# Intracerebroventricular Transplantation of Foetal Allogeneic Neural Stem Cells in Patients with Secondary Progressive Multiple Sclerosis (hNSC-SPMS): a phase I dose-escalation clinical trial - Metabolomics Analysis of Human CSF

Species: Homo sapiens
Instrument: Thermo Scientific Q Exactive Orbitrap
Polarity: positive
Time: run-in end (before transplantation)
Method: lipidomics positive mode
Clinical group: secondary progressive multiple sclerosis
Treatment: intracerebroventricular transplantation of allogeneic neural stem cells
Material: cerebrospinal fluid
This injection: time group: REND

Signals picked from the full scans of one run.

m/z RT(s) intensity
253.1288 6 9.9e3
329.0070 11 1.7e5
318.9697 12 2.1e5
852.5784 12 2.0e5
214.8361 12 1.9e5
151.0478 12 1.9e5
508.6234 12 1.9e5
334.9199 12 1.8e5
528.7884 13 2.1e5
480.6992 13 2.1e5
666.7525 13 2.1e5
288.9802 13 2.0e5
642.7082 13 2.0e5
306.9065 13 1.8e5
644.7053 13 1.8e5
222.9721 13 1.4e5
420.7435 14 2.0e5
748.7562 14 1.8e5
586.7468 14 1.8e5
780.7555 16 2.1e5
504.7436 16 1.9e5
414.9261 17 2.1e5
532.8405 17 2.0e5
876.6233 17 2.0e5
187.0577 17 2.0e5
448.8401 17 1.8e5
498.9261 17 1.8e5
614.8436 17 1.7e5
556.8849 17 1.7e5
296.8393 17 1.7e5
376.8450 17 1.6e5
588.8277 17 1.5e5
922.7142 18 2.0e5
494.7595 18 2.0e5
378.8419 18 2.0e5
516.8071 18 1.9e5
554.8881 18 1.9e5
578.9324 18 1.7e5
446.7854 18 1.6e5
746.7581 18 1.2e5
540.8512 19 2.0e5
610.7912 19 1.9e5
404.8576 19 1.9e5
312.9881 19 1.8e5
306.8235 19 1.8e5
970.8032 19 1.8e5
165.0135 19 1.5e5
413.0051 19 1.4e5
910.8474 21 2.1e5
213.0220 21 2.1e5
688.7989 21 2.0e5
588.9610 21 2.0e5
552.8325 21 1.8e5
470.8295 21 1.8e5
286.9433 21 1.7e5
774.8801 21 1.6e5
244.8706 21 1.4e5
270.9806 21 1.4e5
530.9562 22 2.1e5
281.9910 22 2.1e5
321.0205 22 1.9e5
322.9701 22 1.7e5
399.1774 22 1.7e5
590.9376 22 1.7e5
328.9984 22 1.6e5
342.9308 22 1.3e5
582.9943 23 2.1e5
184.9772 23 2.1e5
784.8942 23 2.1e5
395.0273 23 2.1e5
612.9005 23 2.1e5
366.8661 23 2.0e5
434.8347 23 1.9e5
636.9446 23 1.9e5
664.9977 23 1.9e5
408.7933 23 1.7e5
410.7900 23 1.6e5
887.0454 23 1.5e5
776.9872 23 1.4e5
746.9999 23 1.4e5
476.9471 23 1.4e5
228.0215 23 1.4e5
808.9385 24 1.8e5
649.1231 24 1.2e5
441.2240 26 1.9e5
423.2133 26 1.7e5
341.0333 26 1.5e5
489.2242 26 1.0e5
386.9654 26 9.9e4
224.0670 26 8.6e4
501.0859 27 2.1e5
286.9962 27 1.4e5
379.1303 27 8.9e4
495.1278 28 1.7e5
680.9792 28 6.0e4
651.1208 28 5.9e4
295.1172 29 2.1e5
397.2005 29 1.5e5
135.0802 29 1.4e5
529.2908 29 8.7e4
658.0206 29 8.5e4
488.2999 29 7.3e4
762.9817 29 7.0e4
844.9849 29 5.8e4
297.0062 29 5.7e4
165.0007 29 4.0e4
461.2720 31 9.5e4
821.0235 31 9.1e4
754.9975 31 6.4e4
288.0299 31 6.2e4
345.9881 31 6.1e4
903.0260 31 5.2e4
272.0171 31 3.8e4
509.9928 32 4.6e4
614.9533 32 4.0e4
353.0694 33 5.3e4
147.1126 33 4.2e4
573.1805 34 1.2e5
222.0049 34 9.2e4
363.9547 34 6.0e4
445.9577 34 3.0e4
590.9924 36 1.8e5
739.0206 36 1.5e5
206.0273 36 1.4e5
217.1044 36 1.3e5
672.9950 36 1.1e5
516.9737 36 8.8e4
598.9767 36 8.0e4
535.0012 36 6.7e4
363.1561 36 5.2e4
522.2337 36 4.3e4
412.0933 36 4.2e4
261.1305 36 3.7e4
837.0013 36 3.5e4
130.0862 36 2.8e4
279.1585 36 2.5e4
154.1199 36 2.4e4
452.9978 37 9.2e4
183.0114 37 7.5e4
370.9951 37 7.1e4
173.0783 37 3.3e4
140.0680 37 2.5e4
248.0045 38 1.6e5
617.0046 38 5.9e4
281.9516 38 4.7e4
361.0357 38 3.9e4
346.9784 38 3.1e4
368.9992 38 2.7e4
288.9918 39 1.4e5
477.3796 39 1.3e5
429.0466 39 1.2e5
487.2795 39 3.4e4
527.9608 39 2.7e4
524.9658 39 2.2e4
345.0464 41 1.3e5
279.0296 41 8.7e4
331.1878 41 8.5e4
339.0421 41 7.1e4
367.0408 41 5.2e4
369.2615 41 3.3e4
457.1978 41 2.7e4
221.1171 42 3.3e4
208.0249 42 2.3e4
360.9580 43 6.0e4
635.0234 43 3.3e4
263.9849 43 3.0e4
289.9933 43 2.2e4
357.0493 45 3.4e4
284.2947 45 2.4e4
612.1648 45 2.1e4
289.0587 46 2.2e5
333.1184 46 2.1e5
228.0209 46 1.9e5
283.0474 46 1.8e5
284.1207 46 1.7e5
271.0480 46 1.7e5
397.0829 46 1.6e5
249.0574 46 1.6e5
266.0691 46 1.5e5
285.1172 46 1.5e5
329.1262 46 1.3e5
229.0188 46 1.3e5
331.1054 46 1.3e5
137.7192 46 1.3e5
334.1156 46 1.2e5
230.0004 46 1.2e5
251.0367 46 1.2e5
250.0554 46 1.2e5
338.1081 46 1.1e5
375.0301 46 9.8e4
209.0113 46 9.4e4
286.0991 46 9.1e4
252.0347 46 8.7e4
265.0895 46 8.7e4
359.1187 46 8.6e4
266.0865 46 8.0e4
230.9806 46 7.9e4
230.9981 46 7.7e4
302.0571 46 6.9e4
253.0160 46 6.7e4
